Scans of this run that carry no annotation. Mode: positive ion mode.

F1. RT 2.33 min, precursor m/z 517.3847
+++, over 33%: 517.3848
++, 8 to 33%: 237.1450 405.1213 461.1813
+, up to 8%: 223.0537 239.1624 295.1960 297.1255 303.2289 415.2055

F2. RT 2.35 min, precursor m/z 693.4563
+++, over 33%: 633.4398 693.4539
++, 8 to 33%: 633.1723
+, up to 8%: 184.0722 524.3845 525.3729 543.3372 573.4168 589.1735 591.4213

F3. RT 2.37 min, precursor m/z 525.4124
+++, over 33%: 184.0735 185.0764 507.3638
++, 8 to 33%: 104.1081 105.1114 342.3083
+, up to 8%: 86.0978 125.0000 523.6944

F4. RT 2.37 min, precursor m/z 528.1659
+++, over 33%: 184.0740 185.0780 186.0795 471.3119 524.3724 525.3807
++, 8 to 33%: 104.1094 472.3184 507.3636 510.3510

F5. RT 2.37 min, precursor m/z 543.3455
+++, over 33%: 543.3459
++, 8 to 33%: 104.1077 506.3603
+, up to 8%: 341.3043 447.2170 459.2177 477.2277 504.8008 506.2886 513.8071

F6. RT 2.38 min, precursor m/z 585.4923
+++, over 33%: 371.2288 372.2323
++, 8 to 33%: 89.0605 133.0856 134.0901 177.1113 178.1147 568.4518
+, up to 8%: 327.2020 527.3807

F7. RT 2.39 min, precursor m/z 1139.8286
+++, over 33%: 546.3528 547.3547 1139.8282
++, 8 to 33%: 524.3690 616.1767
+, up to 8%: 104.1075 487.2841 525.3872 616.2023 1066.7183

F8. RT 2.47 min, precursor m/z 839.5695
+++, over 33%: 524.3687 525.3762 543.3492 546.3524 839.5728
++, 8 to 33%: 530.3705 547.3496 556.8235 557.3374 557.3908

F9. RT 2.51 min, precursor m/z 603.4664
+++, over 33%: 321.2106 603.4664
++, 8 to 33%: 339.2210

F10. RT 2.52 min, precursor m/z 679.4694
+++, over 33%: 679.4683
++, 8 to 33%: 184.0721 619.1860
+, up to 8%: 185.0748 401.2092 559.3686 618.2071 619.1449 619.4507 662.4163

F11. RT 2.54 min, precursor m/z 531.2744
+++, over 33%: 119.0856 531.2750
++, 8 to 33%: 133.0659 397.1983 472.3076
+, up to 8%: 235.1490 263.1278 307.1202 411.1809 472.3279

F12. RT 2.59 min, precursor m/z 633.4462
+++, over 33%: 633.4454
++, 8 to 33%: 616.1750
+, up to 8%: 59.0639 102.1294 353.1976 355.2203 371.2113 534.2950 573.3116 573.3539

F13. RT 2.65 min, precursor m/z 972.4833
+++, over 33%: 637.3049
++, 8 to 33%: 581.2429 654.3313 972.4811

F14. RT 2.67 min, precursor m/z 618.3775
+++, over 33%: 618.3810
++, 8 to 33%: 88.1134 531.2673
+, up to 8%: 119.0854 337.2375 338.2359 340.2589 559.1664 583.4680 616.5289

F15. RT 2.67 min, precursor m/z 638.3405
+++, over 33%: 582.2473
++, 8 to 33%: 526.1822 581.2424
+, up to 8%: 337.0224 393.0870 394.0903 525.1821 621.3079

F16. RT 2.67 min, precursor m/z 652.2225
+++, over 33%: 635.2885
++, 8 to 33%: 184.0725 526.1817 579.2278 581.2483 582.2491 637.2960
+, up to 8%: 322.2137 394.0877 638.3018

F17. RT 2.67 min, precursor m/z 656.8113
+++, over 33%: 583.2482 639.3115
++, 8 to 33%: 527.1851 582.2463
+, up to 8%: 526.1812 637.3034 640.3160

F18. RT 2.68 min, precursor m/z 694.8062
+++, over 33%: 579.5364 581.2450 637.3082
++, 8 to 33%: 633.4349 634.4446 656.2886 677.3888 686.2929 694.7985
+, up to 8%: 59.0640

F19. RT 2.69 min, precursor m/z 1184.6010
+++, over 33%: 531.2747 1184.6022
++, 8 to 33%: 548.2982 637.3064
+, up to 8%: 397.2011

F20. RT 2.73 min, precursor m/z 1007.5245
+++, over 33%: 637.3054 724.4095
++, 8 to 33%: 354.3369 581.2435 638.3086 654.3312 947.5147 990.6365 1007.5250
+, up to 8%: 725.4100

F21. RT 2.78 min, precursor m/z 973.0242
+++, over 33%: 637.3036 638.3073
++, 8 to 33%: 581.2430 654.3306 655.3316
+, up to 8%: 525.1774 582.2462

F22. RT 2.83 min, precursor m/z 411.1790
+++, over 33%: 133.0643 411.1803
++, 8 to 33%: 149.0224 150.0253 167.0332 394.2214 394.2414
+, up to 8%: 59.0634 237.0675 351.1856

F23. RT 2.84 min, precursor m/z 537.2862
+++, over 33%: 403.2122 537.2816
++, 8 to 33%: 269.1335 481.1559
+, up to 8%: 135.0598 229.0256 274.9880 435.1813 504.1057 519.4772

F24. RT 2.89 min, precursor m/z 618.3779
+++, over 33%: 88.1134 618.3770
++, 8 to 33%: 531.2747
+, up to 8%: 119.0861

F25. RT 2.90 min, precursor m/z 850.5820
+++, over 33%: 531.2767
++, 8 to 33%: 320.3134 397.2006 850.5890
+, up to 8%: 119.0863 303.2897 548.2908

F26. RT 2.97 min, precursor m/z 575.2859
+++, over 33%: 335.1768 377.0926 433.1476 433.1630 557.4628 575.2836
++, 8 to 33%: 321.0247 403.3438 539.4489 557.4298

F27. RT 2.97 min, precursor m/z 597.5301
+++, over 33%: 59.0627 537.2813 562.4908
++, 8 to 33%: 281.2480 317.2704 403.2095 455.1404 544.4734 579.4929 580.5048

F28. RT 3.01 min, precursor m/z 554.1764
+++, over 33%: 355.0689 371.1006
++, 8 to 33%: 223.0636 266.9987 281.0520 420.1852 537.1452 554.1736
+, up to 8%: 207.0336 519.1296

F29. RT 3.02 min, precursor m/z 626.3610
+++, over 33%: 626.3599
++, 8 to 33%: 88.1128 433.3688 609.3997
+, up to 8%: 167.0715 506.2776 591.4547 591.4890 608.4750 612.5306

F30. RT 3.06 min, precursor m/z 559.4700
+++, over 33%: 559.4730
+, up to 8%: 291.2354 371.2014 374.1050 437.2367 499.3120 503.1374 541.4551 542.3055 542.3713

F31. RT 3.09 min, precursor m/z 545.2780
+++, over 33%: 435.1690 545.2814
++, 8 to 33%: 183.0423 229.0025 379.1086

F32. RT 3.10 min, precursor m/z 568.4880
+++, over 33%: 533.4557 551.4728
++, 8 to 33%: 457.1497 497.4309 497.4449 515.4480
+, up to 8%: 279.2278 487.4387 508.3194 515.4287

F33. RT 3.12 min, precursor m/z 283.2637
+++, over 33%: 102.9674 114.9602 162.9878 247.2455 265.2628 283.2660
++, 8 to 33%: 97.0686 171.0260 227.0848 247.2575

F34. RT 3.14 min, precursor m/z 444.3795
+++, over 33%: 323.2238 324.2285 384.2566
++, 8 to 33%: 310.2118 341.2330 342.2338 342.2458 402.2765 408.3828 444.3793

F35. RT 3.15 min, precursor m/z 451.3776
+++, over 33%: 451.3786
++, 8 to 33%: 59.0651 371.3026 391.1888 408.3272 415.3674 416.2510 433.3548
+, up to 8%: 415.3467

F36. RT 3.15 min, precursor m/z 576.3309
+++, over 33%: 531.2770 540.4558 558.4531 559.4886 576.3280
++, 8 to 33%: 119.0839 243.0943 280.2243 517.3130
+, up to 8%: 159.1168

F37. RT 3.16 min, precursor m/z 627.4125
+++, over 33%: 219.1749 627.4175
++, 8 to 33%: 434.4075 610.3736 610.4131
+, up to 8%: 165.0930 585.2147

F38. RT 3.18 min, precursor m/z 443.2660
+++, over 33%: 309.2098 323.2256 341.2369 443.2673
++, 8 to 33%: 327.2192 383.2474
+, up to 8%: 359.2459 401.2634

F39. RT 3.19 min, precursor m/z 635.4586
+++, over 33%: 635.4588
++, 8 to 33%: 351.3132 355.2155
+, up to 8%: 309.2050 337.2013 353.2040 373.2258

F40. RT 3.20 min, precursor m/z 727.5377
+++, over 33%: 667.5189
++, 8 to 33%: 309.2092 323.2234 383.2498 443.2678 607.4955 727.5405
+, up to 8%: 327.2209 685.5308

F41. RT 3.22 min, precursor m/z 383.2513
+++, over 33%: 323.2247 341.2358 383.2509
+, up to 8%: 359.2437

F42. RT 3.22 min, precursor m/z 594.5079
+++, over 33%: 559.4697 577.4794
++, 8 to 33%: 405.3715 523.4502 541.4572 594.4998
+, up to 8%: 279.2294 419.3817 477.3893

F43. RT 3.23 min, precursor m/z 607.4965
+++, over 33%: 323.2253 341.2352 607.4985
+, up to 8%: 219.1745 431.3848

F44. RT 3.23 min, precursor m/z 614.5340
+++, over 33%: 263.2354 281.2460 299.2563 317.2675 561.4827 579.5002 597.5001 614.5278
++, 8 to 33%: 245.2254 597.5316

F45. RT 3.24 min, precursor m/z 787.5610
+++, over 33%: 443.2673 727.5361 787.5585
++, 8 to 33%: 309.2100 327.2192 383.2475 653.5042 667.5181
+, up to 8%: 401.2562 635.4921

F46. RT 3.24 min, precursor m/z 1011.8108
+++, over 33%: 667.5179 1011.8105
++, 8 to 33%: 727.5395
+, up to 8%: 309.2090 685.5300

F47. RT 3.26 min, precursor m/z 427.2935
+++, over 33%: 175.0430 307.2494 323.2267 409.2672 427.2906
++, 8 to 33%: 293.2322 325.2529 367.2693 385.2701 392.3695

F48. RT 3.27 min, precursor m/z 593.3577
+++, over 33%: 279.2289 280.2393 363.1718 558.4559 576.4656
++, 8 to 33%: 419.2365 475.3037 540.4242 540.4509 576.3690

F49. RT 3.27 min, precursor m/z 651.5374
+++, over 33%: 367.2790 651.5355
++, 8 to 33%: 591.3812
+, up to 8%: 307.2473 399.2932 399.3085 591.4395

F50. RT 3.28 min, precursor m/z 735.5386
+++, over 33%: 391.3423 735.5356
++, 8 to 33%: 391.2374 675.4997 675.5245
+, up to 8%: 184.0858 205.2285 451.2582 615.4179 640.0495

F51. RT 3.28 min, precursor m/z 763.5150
+++, over 33%: 727.5375 763.5154
++, 8 to 33%: 309.2104 383.2458 653.5021 667.5109
+, up to 8%: 327.2234 401.2621 419.2164 635.4973

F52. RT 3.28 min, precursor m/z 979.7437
+++, over 33%: 635.4589
++, 8 to 33%: 355.2153 635.3904
+, up to 8%: 597.3951 635.3423 979.7348 979.7569

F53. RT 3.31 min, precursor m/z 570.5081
+++, over 33%: 489.4636 499.4476 517.4611 535.4674 553.4811
++, 8 to 33%: 363.3661 553.4412 570.5081
+, up to 8%: 481.4523 489.5032

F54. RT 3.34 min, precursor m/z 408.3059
+++, over 33%: 149.0232 391.2849
++, 8 to 33%: 167.0340 221.1763 250.1792 279.1600 362.3016 408.3099
+, up to 8%: 261.1496 266.1711

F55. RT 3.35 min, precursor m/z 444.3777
+++, over 33%: 59.0627 444.3807
++, 8 to 33%: 324.2334 342.2382 384.2495
+, up to 8%: 310.2158 323.2226 328.2172 341.2360 409.3671

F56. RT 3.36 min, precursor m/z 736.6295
+++, over 33%: 234.2040 392.3370 637.3392
++, 8 to 33%: 204.1927 205.1971 250.1960 581.2875 676.3842 736.6365
+, up to 8%: 392.3294

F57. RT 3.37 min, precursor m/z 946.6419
+++, over 33%: 602.3608

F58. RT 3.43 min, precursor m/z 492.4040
+++, over 33%: 102.1285 363.1719 419.2317 475.2973 492.4004
++, 8 to 33%: 251.0463 307.1109
+, up to 8%: 475.3686

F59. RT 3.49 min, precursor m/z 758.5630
+++, over 33%: 758.5723
++, 8 to 33%: 184.0708
+, up to 8%: 221.0817 281.0487 413.2708 414.2886 503.1026 702.3681 741.5096

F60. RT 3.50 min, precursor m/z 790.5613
+++, over 33%: 790.5546
++, 8 to 33%: 184.0740 772.5501
+, up to 8%: 177.0932

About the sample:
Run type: pooled QC
Method: reversed phase LC-QTOF
Study: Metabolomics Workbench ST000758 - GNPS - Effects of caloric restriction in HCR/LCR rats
